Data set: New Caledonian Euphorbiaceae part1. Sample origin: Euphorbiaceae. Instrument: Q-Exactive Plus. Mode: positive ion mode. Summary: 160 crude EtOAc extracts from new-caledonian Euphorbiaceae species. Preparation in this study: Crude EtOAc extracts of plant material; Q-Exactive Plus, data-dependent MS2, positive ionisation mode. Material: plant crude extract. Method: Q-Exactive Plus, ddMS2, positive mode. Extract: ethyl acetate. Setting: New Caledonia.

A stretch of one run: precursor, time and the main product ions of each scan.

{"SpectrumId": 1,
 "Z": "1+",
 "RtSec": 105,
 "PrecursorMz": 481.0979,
 "mz_array": [153.018, 175.039, 191.034, 193.049, 195.028, 197.044, 205.049, 207.065, 219.066, 223.059, 233.044, 245.045, 251.055, 263.055],
 "intensity_array": [1.00, 0.09, 0.21, 0.06, 0.16, 0.10, 0.14, 0.06, 0.10, 0.07, 0.27, 0.10, 0.08, 0.18]}

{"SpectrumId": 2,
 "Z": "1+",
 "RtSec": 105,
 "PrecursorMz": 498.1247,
 "mz_array": [153.018, 175.039, 191.034, 193.050, 195.029, 197.044, 219.065, 221.043, 223.060, 233.044, 235.059, 245.042, 251.055, 263.054],
 "intensity_array": [1.00, 0.06, 0.18, 0.07, 0.21, 0.17, 0.07, 0.06, 0.09, 0.37, 0.07, 0.13, 0.18, 0.40]}

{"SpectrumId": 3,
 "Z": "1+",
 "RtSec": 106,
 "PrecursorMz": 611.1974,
 "mz_array": [63.957, 95.049, 123.044, 151.075, 189.091, 195.029, 201.092, 209.044, 210.047, 233.043, 235.096, 247.059, 251.054, 275.055],
 "intensity_array": [0.28, 0.04, 0.02, 0.23, 0.03, 0.03, 0.03, 1.00, 0.03, 0.03, 0.16, 0.03, 0.03, 0.04]}

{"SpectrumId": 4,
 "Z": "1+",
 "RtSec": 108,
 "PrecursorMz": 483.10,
 "mz_array": [85.029, 153.018, 154.021, 155.023, 181.049, 182.053, 205.050, 206.053, 209.044, 233.044, 234.048, 247.060, 248.064, 276.058],
 "intensity_array": [0.06, 1.00, 0.47, 0.11, 0.09, 0.06, 0.04, 0.03, 0.04, 0.04, 0.04, 0.03, 0.04, 0.04]}

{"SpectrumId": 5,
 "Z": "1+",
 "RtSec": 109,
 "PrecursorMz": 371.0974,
 "mz_array": [85.029, 177.018, 181.049, 191.034, 197.044, 205.049, 209.044, 219.065, 221.044, 233.044, 243.029, 247.060, 263.055, 275.055],
 "intensity_array": [0.54, 0.42, 0.67, 0.47, 0.41, 0.86, 0.43, 0.46, 0.37, 1.00, 0.34, 0.77, 0.31, 0.74]}

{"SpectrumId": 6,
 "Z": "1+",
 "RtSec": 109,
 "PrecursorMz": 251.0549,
 "mz_array": [119.049, 145.028, 147.044, 149.060, 173.023, 175.039, 177.055, 190.026, 191.034, 205.049, 206.053, 219.029, 233.044, 234.048],
 "intensity_array": [0.05, 0.05, 0.11, 0.04, 0.08, 0.20, 0.36, 0.06, 0.31, 1.00, 0.06, 0.33, 0.65, 0.05]}

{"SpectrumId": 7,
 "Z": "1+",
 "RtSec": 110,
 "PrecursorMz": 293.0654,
 "mz_array": [159.044, 187.039, 205.049, 207.029, 215.034, 219.065, 221.044, 233.044, 243.029, 247.060, 260.031, 263.055, 275.055, 293.065],
 "intensity_array": [0.25, 0.21, 0.22, 0.22, 0.41, 0.58, 0.31, 0.21, 1.00, 0.57, 0.28, 0.44, 0.35, 0.26]}

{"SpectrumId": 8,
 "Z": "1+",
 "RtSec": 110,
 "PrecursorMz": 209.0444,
 "mz_array": [133.028, 149.024, 150.031, 165.055, 177.018, 178.022, 181.049, 184.969, 185.928, 185.965, 191.034, 194.021, 203.938, 209.044],
 "intensity_array": [0.15, 0.07, 0.24, 0.07, 0.65, 0.03, 0.20, 0.04, 0.07, 0.04, 0.10, 0.38, 0.19, 1.00]}

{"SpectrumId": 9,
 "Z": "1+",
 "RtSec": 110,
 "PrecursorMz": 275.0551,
 "mz_array": [159.044, 187.039, 199.039, 205.049, 215.034, 216.042, 219.065, 229.049, 232.036, 243.029, 247.060, 257.044, 260.032, 275.055],
 "intensity_array": [0.65, 0.64, 0.59, 0.40, 0.70, 0.40, 0.68, 0.97, 0.45, 0.68, 0.85, 0.83, 0.91, 1.00]}

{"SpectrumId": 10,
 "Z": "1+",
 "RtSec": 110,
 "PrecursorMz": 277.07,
 "mz_array": [64.076, 93.034, 121.029, 137.023, 139.039, 157.065, 169.065, 173.059, 175.075, 185.060, 201.055, 203.070, 213.054, 231.065],
 "intensity_array": [0.33, 0.16, 0.10, 0.21, 0.09, 0.23, 0.13, 0.10, 0.71, 0.70, 0.14, 0.59, 0.42, 1.00]}

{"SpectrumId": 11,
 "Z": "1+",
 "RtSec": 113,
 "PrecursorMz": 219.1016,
 "mz_array": [129.070, 131.085, 134.956, 141.070, 157.065, 159.080, 169.065, 174.068, 175.075, 186.067, 189.091, 192.962, 201.091, 219.101],
 "intensity_array": [0.14, 0.25, 0.08, 0.14, 0.17, 0.28, 0.17, 0.46, 0.13, 0.12, 1.00, 0.07, 0.39, 0.39]}

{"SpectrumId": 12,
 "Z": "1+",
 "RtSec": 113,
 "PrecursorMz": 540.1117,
 "mz_array": [170.022, 216.002, 230.044, 231.026, 272.052, 316.079, 332.074, 333.079, 351.068, 393.079, 395.364, 407.027, 441.068, 540.112],
 "intensity_array": [0.47, 0.16, 0.35, 0.09, 0.46, 0.24, 0.90, 0.06, 0.22, 0.06, 0.05, 0.06, 0.05, 1.00]}

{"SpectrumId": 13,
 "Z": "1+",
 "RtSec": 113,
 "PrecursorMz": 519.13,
 "mz_array": [85.029, 116.049, 145.050, 146.060, 147.064, 148.040, 172.039, 173.043, 209.044, 210.048, 251.055],
 "intensity_array": [0.03, 0.05, 0.04, 0.16, 0.03, 0.03, 1.00, 0.20, 0.38, 0.06, 0.03]}

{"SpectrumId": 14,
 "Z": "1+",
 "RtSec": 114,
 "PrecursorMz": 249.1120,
 "mz_array": [129.070, 131.086, 143.086, 157.065, 159.080, 161.096, 171.080, 187.075, 189.091, 199.076, 204.078, 216.078, 231.101, 249.112],
 "intensity_array": [0.20, 0.33, 0.09, 0.14, 0.71, 0.22, 0.17, 0.55, 0.27, 0.10, 0.31, 0.11, 0.20, 1.00]}

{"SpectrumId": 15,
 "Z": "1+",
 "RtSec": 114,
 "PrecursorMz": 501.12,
 "mz_array": [116.050, 144.044, 172.039, 173.043, 177.018, 209.044, 210.047],
 "intensity_array": [0.08, 0.02, 1.00, 0.17, 0.03, 0.38, 0.07]}

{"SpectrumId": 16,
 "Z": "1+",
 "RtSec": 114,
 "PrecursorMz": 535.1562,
 "mz_array": [64.081, 64.084, 109.101, 136.092, 145.050, 146.061, 172.039, 209.044, 300.884, 384.461, 409.099, 505.486],
 "intensity_array": [0.27, 0.32, 0.04, 0.04, 0.05, 0.08, 1.00, 0.29, 0.04, 0.05, 0.05, 0.05]}

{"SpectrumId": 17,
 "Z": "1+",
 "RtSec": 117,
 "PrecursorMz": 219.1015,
 "mz_array": [129.070, 131.085, 141.070, 157.065, 159.080, 169.065, 174.067, 175.075, 186.067, 189.091, 190.094, 192.962, 201.091, 219.101],
 "intensity_array": [0.13, 0.28, 0.21, 0.22, 0.30, 0.17, 0.54, 0.11, 0.14, 1.00, 0.09, 0.13, 0.42, 0.45]}

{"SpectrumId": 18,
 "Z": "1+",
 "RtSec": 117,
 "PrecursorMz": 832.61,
 "mz_array": [152.864, 249.941, 274.309, 296.322, 832.606],
 "intensity_array": [0.01, 0.01, 0.01, 0.01, 1.00]}

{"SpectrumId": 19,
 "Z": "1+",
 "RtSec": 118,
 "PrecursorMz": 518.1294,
 "mz_array": [103.039, 114.091, 116.048, 145.048, 146.060, 172.039, 195.028, 199.783, 209.044, 233.044, 240.093, 247.061, 420.775],
 "intensity_array": [0.05, 0.08, 0.04, 0.06, 0.33, 1.00, 0.05, 0.05, 0.48, 0.07, 0.04, 0.07, 0.04]}

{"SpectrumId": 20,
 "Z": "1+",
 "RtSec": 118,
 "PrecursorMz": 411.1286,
 "mz_array": [55.055, 65.884, 83.050, 175.039, 191.034, 195.029, 197.045, 205.049, 219.066, 221.044, 233.044, 235.060, 245.045, 263.055],
 "intensity_array": [0.11, 0.22, 1.00, 0.12, 0.24, 0.36, 0.20, 0.11, 0.09, 0.09, 0.39, 0.07, 0.07, 0.24]}

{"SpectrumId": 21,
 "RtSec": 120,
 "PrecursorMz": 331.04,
 "mz_array": [95.086, 137.060, 151.075, 174.091, 271.023, 282.184, 299.018, 300.022, 300.196, 316.021, 331.044],
 "intensity_array": [0.07, 0.03, 0.02, 0.10, 0.15, 0.16, 1.00, 0.09, 0.14, 0.43, 0.51]}

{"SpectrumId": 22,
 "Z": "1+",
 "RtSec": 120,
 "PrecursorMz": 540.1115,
 "mz_array": [170.021, 218.020, 219.102, 230.042, 315.047, 333.059, 351.068, 393.079, 394.084, 522.099, 525.088, 540.111],
 "intensity_array": [0.78, 0.02, 0.02, 0.25, 0.11, 0.09, 0.31, 0.55, 0.05, 0.04, 0.24, 1.00]}

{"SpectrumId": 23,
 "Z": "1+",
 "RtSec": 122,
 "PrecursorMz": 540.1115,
 "mz_array": [170.021, 171.025, 230.042, 231.045, 315.046, 333.058, 351.068, 352.072, 393.033, 393.079, 394.082, 525.088, 526.091, 540.112],
 "intensity_array": [1.00, 0.15, 0.30, 0.04, 0.12, 0.04, 0.35, 0.10, 0.04, 0.66, 0.23, 0.30, 0.15, 0.87]}

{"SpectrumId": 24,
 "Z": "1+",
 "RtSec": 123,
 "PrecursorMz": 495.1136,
 "mz_array": [167.034, 175.039, 191.034, 193.049, 195.029, 197.044, 205.049, 219.065, 221.044, 223.060, 233.044, 245.044, 251.055, 263.055],
 "intensity_array": [1.00, 0.05, 0.16, 0.05, 0.14, 0.10, 0.11, 0.06, 0.05, 0.07, 0.24, 0.06, 0.05, 0.09]}

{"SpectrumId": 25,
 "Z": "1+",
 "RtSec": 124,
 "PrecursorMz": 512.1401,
 "mz_array": [167.034, 175.039, 191.034, 195.028, 197.044, 205.050, 219.066, 221.045, 223.060, 233.044, 235.060, 245.045, 251.055, 263.054],
 "intensity_array": [1.00, 0.04, 0.14, 0.13, 0.08, 0.07, 0.09, 0.03, 0.10, 0.29, 0.06, 0.06, 0.10, 0.17]}

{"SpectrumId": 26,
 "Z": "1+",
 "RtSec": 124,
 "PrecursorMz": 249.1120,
 "mz_array": [129.070, 131.086, 143.085, 157.065, 159.080, 161.096, 171.080, 187.075, 189.091, 199.075, 204.078, 216.079, 231.101, 249.112],
 "intensity_array": [0.22, 0.34, 0.11, 0.16, 0.78, 0.24, 0.16, 0.55, 0.25, 0.12, 0.34, 0.15, 0.27, 1.00]}

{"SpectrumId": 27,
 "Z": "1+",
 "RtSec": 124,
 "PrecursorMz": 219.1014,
 "mz_array": [129.070, 131.085, 141.070, 157.065, 158.073, 159.080, 169.065, 174.067, 175.075, 186.067, 189.091, 192.962, 201.091, 219.101],
 "intensity_array": [0.13, 0.27, 0.15, 0.19, 0.07, 0.26, 0.13, 0.43, 0.26, 0.12, 1.00, 0.08, 0.37, 0.99]}

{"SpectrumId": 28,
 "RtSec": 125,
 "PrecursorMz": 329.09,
 "mz_array": [79.055, 133.028, 181.050, 191.033, 195.029, 197.044, 205.049, 209.044, 219.064, 221.044, 233.045, 247.060, 256.116, 310.163],
 "intensity_array": [0.09, 0.09, 0.35, 0.24, 0.11, 0.24, 0.10, 0.10, 0.21, 0.27, 0.36, 0.18, 0.45, 1.00]}

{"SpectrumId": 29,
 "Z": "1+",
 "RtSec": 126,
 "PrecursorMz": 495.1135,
 "mz_array": [64.087, 167.034, 168.038, 191.034, 195.029, 197.044, 205.049, 219.065, 221.044, 223.060, 233.044, 235.060, 251.055, 263.055],
 "intensity_array": [0.19, 1.00, 0.06, 0.16, 0.12, 0.10, 0.11, 0.08, 0.07, 0.09, 0.23, 0.06, 0.06, 0.09]}

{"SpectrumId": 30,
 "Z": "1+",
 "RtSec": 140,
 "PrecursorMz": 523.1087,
 "mz_array": [153.018, 191.034, 195.029, 197.044, 205.049, 207.066, 219.065, 221.044, 223.060, 233.044, 243.028, 247.060, 251.055, 275.055],
 "intensity_array": [1.00, 0.35, 0.12, 0.07, 0.13, 0.05, 0.08, 0.06, 0.15, 0.26, 0.06, 0.14, 0.26, 0.18]}

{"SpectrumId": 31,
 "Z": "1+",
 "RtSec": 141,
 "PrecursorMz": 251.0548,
 "mz_array": [147.044, 163.039, 175.038, 177.055, 190.026, 191.034, 192.036, 205.049, 208.037, 219.029, 222.052, 223.060, 233.044, 251.054],
 "intensity_array": [0.05, 0.07, 0.04, 0.09, 0.05, 1.00, 0.07, 0.37, 0.04, 0.06, 0.05, 0.09, 0.32, 0.07]}

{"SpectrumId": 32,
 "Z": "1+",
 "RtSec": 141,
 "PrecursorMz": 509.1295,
 "mz_array": [114.091, 181.049, 182.053, 191.034, 193.049, 195.029, 197.044, 205.049, 219.065, 221.044, 223.060, 233.044, 263.055, 331.143],
 "intensity_array": [0.16, 1.00, 0.06, 0.12, 0.05, 0.11, 0.08, 0.10, 0.05, 0.04, 0.06, 0.23, 0.06, 0.10]}

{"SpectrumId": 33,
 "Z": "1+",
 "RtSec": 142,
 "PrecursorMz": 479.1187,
 "mz_array": [151.039, 175.039, 191.034, 193.050, 195.029, 197.045, 205.049, 219.065, 221.044, 223.060, 233.044, 245.044, 251.054, 263.055],
 "intensity_array": [1.00, 0.04, 0.13, 0.07, 0.12, 0.06, 0.08, 0.05, 0.05, 0.07, 0.21, 0.05, 0.05, 0.06]}

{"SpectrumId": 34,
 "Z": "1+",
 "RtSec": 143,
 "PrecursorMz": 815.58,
 "mz_array": [69.908, 243.836, 274.280, 333.696, 539.703, 815.581],
 "intensity_array": [0.01, 0.01, 0.01, 0.01, 0.01, 1.00]}

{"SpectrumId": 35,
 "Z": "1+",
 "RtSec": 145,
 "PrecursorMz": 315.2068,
 "mz_array": [110.097, 111.081, 138.128, 154.122, 160.075, 172.076, 174.091, 226.123, 254.154, 270.172, 279.185, 297.196, 298.203, 315.207],
 "intensity_array": [0.33, 0.04, 0.51, 0.04, 0.03, 0.03, 0.03, 0.08, 0.07, 0.03, 0.04, 0.36, 0.04, 1.00]}

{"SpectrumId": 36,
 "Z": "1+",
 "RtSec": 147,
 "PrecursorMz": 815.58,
 "mz_array": [64.059, 64.063, 64.097, 87.871, 184.794, 475.349, 815.580],
 "intensity_array": [0.01, 0.09, 0.01, 0.01, 0.01, 0.01, 1.00]}

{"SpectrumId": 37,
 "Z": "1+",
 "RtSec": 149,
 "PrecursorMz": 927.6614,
 "mz_array": [927.661],
 "intensity_array": [1.00]}

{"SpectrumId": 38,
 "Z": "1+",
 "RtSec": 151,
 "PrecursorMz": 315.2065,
 "mz_array": [82.066, 110.097, 138.128, 139.131, 160.075, 172.076, 174.091, 190.086, 226.123, 279.185, 280.169, 297.196, 298.201, 315.206],
 "intensity_array": [0.02, 0.08, 0.50, 0.02, 0.03, 0.03, 0.02, 0.02, 0.04, 0.02, 0.03, 0.27, 0.02, 1.00]}

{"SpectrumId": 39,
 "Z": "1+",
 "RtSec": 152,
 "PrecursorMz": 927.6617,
 "mz_array": [927.661],
 "intensity_array": [1.00]}

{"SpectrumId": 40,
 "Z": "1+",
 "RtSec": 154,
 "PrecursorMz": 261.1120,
 "mz_array": [131.085, 141.070, 159.080, 169.064, 170.072, 174.067, 186.067, 189.091, 191.106, 201.091, 202.094, 219.101, 220.105, 261.109],
 "intensity_array": [0.05, 0.11, 0.13, 0.14, 0.05, 0.09, 0.14, 0.48, 0.06, 1.00, 0.07, 0.66, 0.05, 0.09]}

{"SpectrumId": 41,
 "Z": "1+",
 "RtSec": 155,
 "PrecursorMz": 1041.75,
 "mz_array": [1040.289, 1040.745, 1041.747],
 "intensity_array": [0.01, 0.86, 1.00]}

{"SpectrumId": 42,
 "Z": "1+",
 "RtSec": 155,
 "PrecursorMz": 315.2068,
 "mz_array": [82.065, 110.097, 114.091, 124.025, 138.128, 153.018, 174.092, 254.153, 280.168, 292.820, 297.196, 315.206],
 "intensity_array": [0.01, 0.06, 0.02, 0.01, 0.46, 0.03, 0.01, 0.01, 0.02, 0.01, 0.27, 1.00]}

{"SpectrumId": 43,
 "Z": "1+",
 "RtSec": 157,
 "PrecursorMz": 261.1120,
 "mz_array": [131.085, 141.070, 159.080, 169.065, 170.072, 174.067, 186.067, 189.055, 189.091, 191.106, 201.091, 202.094, 219.101, 261.111],
 "intensity_array": [0.05, 0.08, 0.11, 0.10, 0.04, 0.10, 0.14, 0.05, 0.49, 0.05, 1.00, 0.07, 0.60, 0.05]}

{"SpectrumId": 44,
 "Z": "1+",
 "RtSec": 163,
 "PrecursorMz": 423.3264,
 "mz_array": [81.070, 95.086, 107.086, 109.101, 119.086, 121.101, 135.117, 163.148, 187.148, 189.164, 201.164, 281.226, 377.320, 423.326],
 "intensity_array": [0.40, 0.82, 0.60, 0.44, 0.53, 0.52, 0.51, 0.54, 0.47, 0.49, 0.52, 0.53, 1.00, 0.58]}

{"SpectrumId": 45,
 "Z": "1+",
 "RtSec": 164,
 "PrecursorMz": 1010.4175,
 "mz_array": [169.966, 185.961, 187.977, 209.961, 215.971, 234.989, 271.998, 275.993, 277.000, 289.000, 290.008, 302.009, 311.993, 378.024],
 "intensity_array": [0.18, 0.14, 0.14, 0.18, 0.24, 0.17, 0.22, 1.00, 0.23, 0.20, 0.37, 0.13, 0.29, 0.83]}

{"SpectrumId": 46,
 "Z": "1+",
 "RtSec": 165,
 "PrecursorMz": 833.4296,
 "mz_array": [185.042, 203.053, 259.078, 347.095, 348.099, 627.387, 628.389, 789.439, 790.440, 833.431],
 "intensity_array": [0.60, 0.05, 0.03, 1.00, 0.06, 0.73, 0.16, 0.40, 0.09, 0.20]}

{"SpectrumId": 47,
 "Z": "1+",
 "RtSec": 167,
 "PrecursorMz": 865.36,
 "mz_array": [185.961, 197.961, 199.976, 209.961, 215.971, 234.990, 275.992, 276.999, 287.992, 288.999, 290.007, 378.025, 476.236, 479.260],
 "intensity_array": [0.06, 0.03, 0.05, 0.03, 0.05, 0.15, 1.00, 0.35, 0.05, 0.07, 0.04, 0.06, 0.05, 0.03]}

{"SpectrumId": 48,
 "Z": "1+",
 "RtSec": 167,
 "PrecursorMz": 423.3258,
 "mz_array": [81.070, 95.086, 107.086, 109.101, 119.086, 121.101, 135.117, 149.132, 163.148, 189.163, 215.179, 281.226, 377.320, 423.325],
 "intensity_array": [0.40, 0.80, 0.51, 0.39, 0.43, 0.47, 0.46, 0.39, 0.45, 0.42, 0.38, 0.57, 1.00, 0.64]}

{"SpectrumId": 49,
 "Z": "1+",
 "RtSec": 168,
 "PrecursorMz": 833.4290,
 "mz_array": [185.042, 229.905, 269.204, 288.187, 298.129, 303.056, 331.724, 347.093, 568.234, 627.386, 628.387, 671.374, 789.435, 833.420],
 "intensity_array": [0.95, 0.05, 0.05, 0.05, 0.05, 0.05, 0.05, 0.10, 0.05, 1.00, 0.25, 0.23, 0.34, 0.19]}

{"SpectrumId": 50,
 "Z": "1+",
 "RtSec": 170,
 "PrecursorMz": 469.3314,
 "mz_array": [81.070, 95.086, 107.086, 109.101, 119.085, 121.101, 133.101, 135.117, 147.117, 149.132, 163.148, 189.163, 190.167, 203.179],
 "intensity_array": [0.30, 0.74, 0.60, 0.38, 0.56, 0.69, 0.36, 0.84, 0.42, 0.48, 0.38, 1.00, 0.31, 0.30]}

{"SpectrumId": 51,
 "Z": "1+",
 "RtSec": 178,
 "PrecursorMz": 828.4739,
 "mz_array": [69.034, 85.029, 95.086, 97.029, 127.039, 135.116, 145.050, 149.132, 163.148, 189.164, 191.179, 203.180, 423.325, 469.328],
 "intensity_array": [0.11, 1.00, 0.12, 0.30, 0.31, 0.13, 0.32, 0.10, 0.13, 0.19, 0.12, 0.09, 0.12, 0.10]}

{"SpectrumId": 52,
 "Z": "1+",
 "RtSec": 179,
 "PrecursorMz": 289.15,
 "mz_array": [63.948, 92.050, 94.065, 195.091, 196.095, 289.152],
 "intensity_array": [0.04, 0.03, 0.10, 1.00, 0.20, 0.21]}

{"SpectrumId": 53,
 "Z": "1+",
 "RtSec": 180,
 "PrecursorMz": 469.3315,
 "mz_array": [95.086, 107.086, 109.102, 119.086, 121.101, 133.101, 135.117, 147.117, 149.132, 163.148, 189.163, 201.164, 203.179, 423.327],
 "intensity_array": [0.76, 0.59, 0.38, 0.51, 0.65, 0.35, 0.77, 0.42, 0.50, 0.41, 1.00, 0.36, 0.40, 0.49]}

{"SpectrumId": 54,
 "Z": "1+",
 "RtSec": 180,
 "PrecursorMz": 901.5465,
 "mz_array": [69.070, 499.211, 517.223, 518.223, 529.224, 530.225, 535.226, 545.218, 546.222, 555.206, 573.212, 574.212, 605.238, 606.240],
 "intensity_array": [0.03, 0.26, 0.24, 0.07, 0.23, 0.03, 0.03, 1.00, 0.18, 0.10, 0.26, 0.06, 0.11, 0.03]}

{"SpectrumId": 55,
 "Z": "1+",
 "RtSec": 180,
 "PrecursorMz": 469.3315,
 "mz_array": [95.086, 107.086, 109.101, 119.085, 121.101, 123.117, 133.101, 135.117, 147.117, 149.132, 163.148, 189.164, 191.179, 201.163],
 "intensity_array": [0.93, 0.70, 0.45, 0.56, 0.66, 0.37, 0.39, 0.89, 0.45, 0.47, 0.39, 1.00, 0.36, 0.36]}

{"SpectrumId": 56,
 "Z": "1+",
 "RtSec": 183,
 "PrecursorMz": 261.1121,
 "mz_array": [131.086, 141.070, 157.064, 159.080, 169.064, 170.073, 174.067, 186.068, 189.091, 191.107, 201.091, 202.094, 219.101, 220.106],
 "intensity_array": [0.04, 0.10, 0.04, 0.10, 0.09, 0.04, 0.05, 0.13, 0.45, 0.05, 1.00, 0.09, 0.57, 0.03]}

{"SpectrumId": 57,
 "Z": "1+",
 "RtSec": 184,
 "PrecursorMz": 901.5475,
 "mz_array": [499.212, 517.222, 518.222, 527.206, 529.221, 530.226, 535.230, 545.218, 546.219, 555.202, 563.228, 573.212, 574.215, 605.240],
 "intensity_array": [0.24, 0.23, 0.06, 0.05, 0.22, 0.05, 0.06, 1.00, 0.16, 0.08, 0.07, 0.29, 0.05, 0.13]}

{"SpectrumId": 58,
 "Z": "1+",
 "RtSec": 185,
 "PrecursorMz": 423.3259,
 "mz_array": [81.070, 95.086, 107.086, 119.085, 121.101, 135.117, 163.148, 187.148, 189.164, 201.164, 241.195, 281.226, 377.320, 423.325],
 "intensity_array": [0.46, 0.84, 0.60, 0.47, 0.51, 0.48, 0.46, 0.53, 0.65, 0.60, 0.40, 0.53, 1.00, 0.55]}

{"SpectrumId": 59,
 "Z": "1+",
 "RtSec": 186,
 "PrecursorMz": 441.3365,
 "mz_array": [95.086, 107.086, 109.101, 119.086, 121.101, 163.148, 173.132, 189.164, 201.164, 215.179, 227.179, 229.195, 241.195, 395.330],
 "intensity_array": [0.52, 0.37, 0.37, 0.38, 0.35, 0.39, 0.42, 0.39, 0.35, 0.49, 0.62, 1.00, 0.52, 0.34]}

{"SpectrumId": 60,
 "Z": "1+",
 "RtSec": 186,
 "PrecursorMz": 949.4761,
 "mz_array": [185.042, 301.089, 743.434, 744.435, 905.486, 906.494],
 "intensity_array": [0.23, 0.07, 1.00, 0.19, 0.35, 0.10]}

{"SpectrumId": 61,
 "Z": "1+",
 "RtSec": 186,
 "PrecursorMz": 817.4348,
 "mz_array": [60.045, 95.085, 185.042, 218.129, 230.132, 262.253, 263.258, 280.263, 525.731, 611.392, 612.391, 734.789, 773.444],
 "intensity_array": [0.22, 0.03, 1.00, 0.03, 0.04, 0.13, 0.04, 0.07, 0.03, 0.36, 0.07, 0.03, 0.45]}

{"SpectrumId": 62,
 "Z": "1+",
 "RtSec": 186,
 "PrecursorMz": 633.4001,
 "mz_array": [63.987, 71.050, 85.029, 95.086, 107.086, 109.101, 121.101, 133.101, 135.117, 149.133, 163.148, 189.164, 191.179, 203.179],
 "intensity_array": [0.45, 0.90, 1.00, 0.71, 0.43, 0.39, 0.86, 0.28, 0.70, 0.42, 0.68, 0.79, 0.60, 0.39]}

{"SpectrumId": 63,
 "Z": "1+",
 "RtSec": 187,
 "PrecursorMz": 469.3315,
 "mz_array": [95.086, 107.086, 109.101, 119.086, 121.101, 133.101, 135.117, 147.117, 149.132, 163.148, 175.148, 189.164, 191.179, 203.179],
 "intensity_array": [0.60, 0.47, 0.41, 0.42, 0.65, 0.26, 0.87, 0.28, 0.52, 0.36, 0.29, 1.00, 0.33, 0.37]}

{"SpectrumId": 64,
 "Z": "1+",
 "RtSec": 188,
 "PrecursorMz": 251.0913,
 "mz_array": [193.049, 207.065, 221.044, 222.048, 236.068, 237.071, 251.091],
 "intensity_array": [0.02, 0.06, 0.91, 0.07, 0.85, 0.04, 1.00]}

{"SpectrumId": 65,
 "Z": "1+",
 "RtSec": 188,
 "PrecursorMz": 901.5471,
 "mz_array": [69.070, 499.211, 500.206, 517.223, 527.205, 529.223, 530.225, 545.218, 546.220, 555.202, 563.226, 573.213, 574.216, 605.239],
 "intensity_array": [0.05, 0.27, 0.05, 0.21, 0.05, 0.25, 0.04, 1.00, 0.17, 0.08, 0.05, 0.29, 0.05, 0.12]}

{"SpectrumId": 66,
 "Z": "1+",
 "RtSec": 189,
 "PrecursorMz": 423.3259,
 "mz_array": [81.070, 95.086, 107.086, 109.101, 119.086, 121.101, 135.117, 149.132, 163.148, 189.163, 201.164, 281.226, 377.320, 423.325],
 "intensity_array": [0.46, 0.97, 0.58, 0.44, 0.42, 0.49, 0.46, 0.38, 0.45, 0.52, 0.46, 0.57, 1.00, 0.58]}

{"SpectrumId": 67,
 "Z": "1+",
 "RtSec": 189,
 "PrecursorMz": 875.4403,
 "mz_array": [185.042, 245.063, 669.397, 669.512, 670.399, 831.448, 832.443],
 "intensity_array": [0.29, 0.32, 1.00, 0.03, 0.24, 0.25, 0.06]}

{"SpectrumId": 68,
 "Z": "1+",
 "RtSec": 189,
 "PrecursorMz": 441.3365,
 "mz_array": [95.086, 107.086, 109.101, 119.086, 121.101, 135.117, 163.148, 173.132, 201.164, 215.179, 227.179, 229.195, 241.195, 273.185],
 "intensity_array": [0.55, 0.45, 0.39, 0.44, 0.42, 0.40, 0.48, 0.41, 0.52, 0.50, 1.00, 0.85, 0.44, 0.52]}

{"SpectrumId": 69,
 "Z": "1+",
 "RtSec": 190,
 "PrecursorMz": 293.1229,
 "mz_array": [57.034, 69.034, 71.050, 75.045, 81.070, 83.050, 85.029, 95.049, 99.044, 111.044, 129.055, 153.055, 157.049, 171.065],
 "intensity_array": [0.10, 0.08, 0.31, 0.12, 0.03, 0.28, 1.00, 0.07, 0.04, 0.27, 0.19, 0.07, 0.03, 0.07]}

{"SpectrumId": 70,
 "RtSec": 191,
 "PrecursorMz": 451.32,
 "mz_array": [95.086, 105.070, 107.086, 119.086, 121.101, 133.101, 147.117, 161.132, 175.148, 187.148, 189.164, 201.164, 433.310, 451.320],
 "intensity_array": [0.13, 0.16, 0.10, 0.35, 0.09, 0.22, 0.19, 0.09, 0.17, 0.09, 1.00, 0.14, 0.09, 0.24]}

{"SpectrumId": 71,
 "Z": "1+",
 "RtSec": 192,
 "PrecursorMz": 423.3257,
 "mz_array": [81.070, 95.086, 107.086, 109.101, 119.086, 135.117, 149.132, 163.148, 189.164, 201.164, 239.179, 281.226, 377.320, 423.325],
 "intensity_array": [0.42, 0.78, 0.49, 0.40, 0.40, 0.43, 0.38, 0.39, 0.47, 0.39, 0.36, 0.42, 1.00, 0.60]}

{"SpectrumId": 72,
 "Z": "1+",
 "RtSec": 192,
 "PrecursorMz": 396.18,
 "mz_array": [57.071, 95.086, 96.081, 98.097, 99.100, 182.154, 183.157, 311.117, 312.120],
 "intensity_array": [0.03, 0.02, 0.03, 1.00, 0.09, 0.14, 0.03, 0.40, 0.12]}

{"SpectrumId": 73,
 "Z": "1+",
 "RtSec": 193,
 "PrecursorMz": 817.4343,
 "mz_array": [60.045, 78.925, 135.117, 185.042, 262.253, 280.263, 303.138, 305.832, 449.899, 611.392, 612.390, 773.441, 774.448, 817.431],
 "intensity_array": [0.15, 0.02, 0.03, 1.00, 0.09, 0.05, 0.02, 0.02, 0.03, 0.48, 0.12, 0.43, 0.09, 0.09]}

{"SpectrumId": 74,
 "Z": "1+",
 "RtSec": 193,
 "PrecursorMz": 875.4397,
 "mz_array": [104.141, 112.038, 227.052, 389.107, 415.442, 514.979, 627.386, 628.391, 669.401, 673.910, 802.673, 831.447, 832.446],
 "intensity_array": [0.03, 0.04, 1.00, 0.06, 0.05, 0.05, 0.97, 0.14, 0.05, 0.04, 0.04, 0.59, 0.09]}

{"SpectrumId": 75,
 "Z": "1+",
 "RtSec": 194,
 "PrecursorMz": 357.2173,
 "mz_array": [95.086, 110.097, 111.080, 111.100, 144.081, 154.122, 208.112, 236.143, 279.185, 297.197, 357.219],
 "intensity_array": [0.02, 1.00, 0.11, 0.02, 0.04, 0.16, 0.04, 0.07, 0.04, 0.06, 0.02]}

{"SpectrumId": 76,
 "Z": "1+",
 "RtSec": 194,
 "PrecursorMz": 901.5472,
 "mz_array": [69.070, 499.212, 517.224, 518.228, 527.204, 529.224, 535.234, 545.218, 546.221, 555.201, 563.224, 573.213, 574.216, 605.239],
 "intensity_array": [0.05, 0.25, 0.22, 0.07, 0.05, 0.25, 0.06, 1.00, 0.18, 0.08, 0.05, 0.25, 0.07, 0.12]}

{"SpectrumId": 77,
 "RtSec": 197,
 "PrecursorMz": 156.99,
 "mz_array": [53.940, 72.937, 74.938, 78.997, 92.948, 97.008, 106.992, 110.072, 113.964, 115.964, 125.002, 126.955, 133.950, 133.974],
 "intensity_array": [0.08, 0.05, 0.31, 0.08, 0.09, 0.20, 0.44, 0.06, 0.05, 1.00, 0.57, 0.12, 0.05, 0.20]}

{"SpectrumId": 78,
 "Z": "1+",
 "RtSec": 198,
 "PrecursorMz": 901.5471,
 "mz_array": [473.194, 499.212, 517.223, 518.228, 529.223, 530.230, 535.234, 545.218, 546.220, 555.200, 563.227, 573.212, 574.216, 605.240],
 "intensity_array": [0.07, 0.25, 0.25, 0.07, 0.25, 0.05, 0.06, 1.00, 0.16, 0.07, 0.05, 0.28, 0.05, 0.13]}

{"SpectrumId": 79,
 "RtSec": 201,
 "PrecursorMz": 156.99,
 "mz_array": [53.940, 72.938, 74.938, 78.997, 92.948, 97.008, 106.992, 110.072, 113.964, 115.964, 125.002, 126.955, 133.950, 133.974],
 "intensity_array": [0.09, 0.06, 0.32, 0.08, 0.11, 0.20, 0.48, 0.06, 0.05, 1.00, 0.60, 0.11, 0.05, 0.21]}

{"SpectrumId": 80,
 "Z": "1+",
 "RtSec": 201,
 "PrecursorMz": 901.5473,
 "mz_array": [499.212, 517.222, 518.227, 527.206, 529.222, 535.234, 545.217, 546.221, 555.202, 561.208, 563.229, 573.212, 574.212, 605.238],
 "intensity_array": [0.25, 0.25, 0.08, 0.05, 0.23, 0.06, 1.00, 0.19, 0.08, 0.05, 0.05, 0.25, 0.05, 0.11]}

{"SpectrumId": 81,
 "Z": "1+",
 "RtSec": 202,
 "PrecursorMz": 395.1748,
 "mz_array": [57.070, 65.889, 98.097, 182.153, 311.117, 312.119, 395.175],
 "intensity_array": [0.03, 0.02, 1.00, 0.16, 0.57, 0.04, 0.03]}

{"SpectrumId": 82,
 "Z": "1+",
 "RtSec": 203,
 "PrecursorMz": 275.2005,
 "mz_array": [69.070, 81.070, 91.055, 93.070, 105.070, 119.086, 121.101, 131.085, 133.101, 145.101, 147.117, 159.117, 161.132, 275.199],
 "intensity_array": [0.29, 0.45, 0.33, 0.33, 0.65, 0.62, 0.37, 0.28, 0.75, 0.30, 0.77, 0.31, 0.30, 1.00]}

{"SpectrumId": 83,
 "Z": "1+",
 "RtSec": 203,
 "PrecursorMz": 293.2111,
 "mz_array": [63.994, 81.070, 93.070, 95.049, 95.086, 107.086, 109.101, 119.086, 121.101, 133.101, 135.117, 145.101, 149.096, 275.200],
 "intensity_array": [1.00, 0.36, 0.25, 0.23, 0.16, 0.14, 0.12, 0.15, 0.14, 0.29, 0.11, 0.11, 0.12, 0.32]}

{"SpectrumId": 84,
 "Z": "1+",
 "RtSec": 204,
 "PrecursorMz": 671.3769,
 "mz_array": [185.042, 465.332, 627.387, 628.387, 671.378],
 "intensity_array": [1.00, 0.03, 0.45, 0.07, 0.17]}

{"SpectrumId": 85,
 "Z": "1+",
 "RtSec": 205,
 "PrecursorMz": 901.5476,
 "mz_array": [473.192, 499.213, 517.223, 518.230, 527.209, 529.223, 535.234, 545.218, 546.221, 555.201, 563.229, 573.213, 574.216, 605.240],
 "intensity_array": [0.05, 0.26, 0.24, 0.06, 0.05, 0.24, 0.06, 1.00, 0.19, 0.08, 0.05, 0.25, 0.06, 0.12]}

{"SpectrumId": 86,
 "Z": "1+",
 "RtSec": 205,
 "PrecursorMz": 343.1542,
 "mz_array": [123.081, 161.060, 175.075, 187.075, 213.091, 215.107, 227.106, 231.138, 234.990, 241.122, 255.101, 273.148, 283.132, 301.143],
 "intensity_array": [0.07, 1.00, 0.07, 0.07, 0.15, 0.09, 0.09, 0.41, 0.07, 0.08, 0.15, 0.16, 0.14, 0.09]}

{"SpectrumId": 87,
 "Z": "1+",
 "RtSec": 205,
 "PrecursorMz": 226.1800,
 "mz_array": [67.055, 69.070, 81.070, 83.086, 93.070, 95.086, 97.065, 97.101, 107.086, 121.101, 124.112, 163.148, 180.174, 226.180],
 "intensity_array": [0.27, 0.32, 0.60, 0.78, 0.24, 0.57, 0.20, 0.48, 0.42, 0.41, 0.21, 0.66, 1.00, 0.28]}

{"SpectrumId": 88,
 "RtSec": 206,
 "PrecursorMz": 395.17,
 "mz_array": [98.097, 182.154, 311.117, 312.120],
 "intensity_array": [1.00, 0.17, 0.53, 0.03]}

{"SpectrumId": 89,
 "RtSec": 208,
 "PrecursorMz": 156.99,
 "mz_array": [53.940, 72.938, 74.938, 78.997, 92.948, 97.008, 106.992, 110.072, 113.964, 115.964, 125.002, 126.955, 133.950, 133.974],
 "intensity_array": [0.07, 0.05, 0.31, 0.08, 0.09, 0.16, 0.39, 0.06, 0.05, 1.00, 0.55, 0.10, 0.06, 0.20]}

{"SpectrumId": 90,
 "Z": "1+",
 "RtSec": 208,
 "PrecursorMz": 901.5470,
 "mz_array": [473.191, 499.211, 517.222, 518.227, 527.206, 529.223, 535.233, 545.218, 546.221, 555.202, 563.228, 573.212, 574.215, 605.239],
 "intensity_array": [0.05, 0.25, 0.26, 0.07, 0.07, 0.25, 0.05, 1.00, 0.18, 0.08, 0.05, 0.29, 0.06, 0.11]}

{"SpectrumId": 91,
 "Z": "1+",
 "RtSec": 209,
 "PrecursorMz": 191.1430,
 "mz_array": [61.011, 105.070, 105.963, 107.085, 109.065, 109.101, 121.101, 131.085, 133.101, 135.080, 135.117, 145.101, 173.132, 191.143],
 "intensity_array": [0.31, 0.49, 0.30, 0.49, 0.24, 0.52, 0.53, 0.56, 0.89, 0.36, 0.24, 0.26, 0.71, 1.00]}
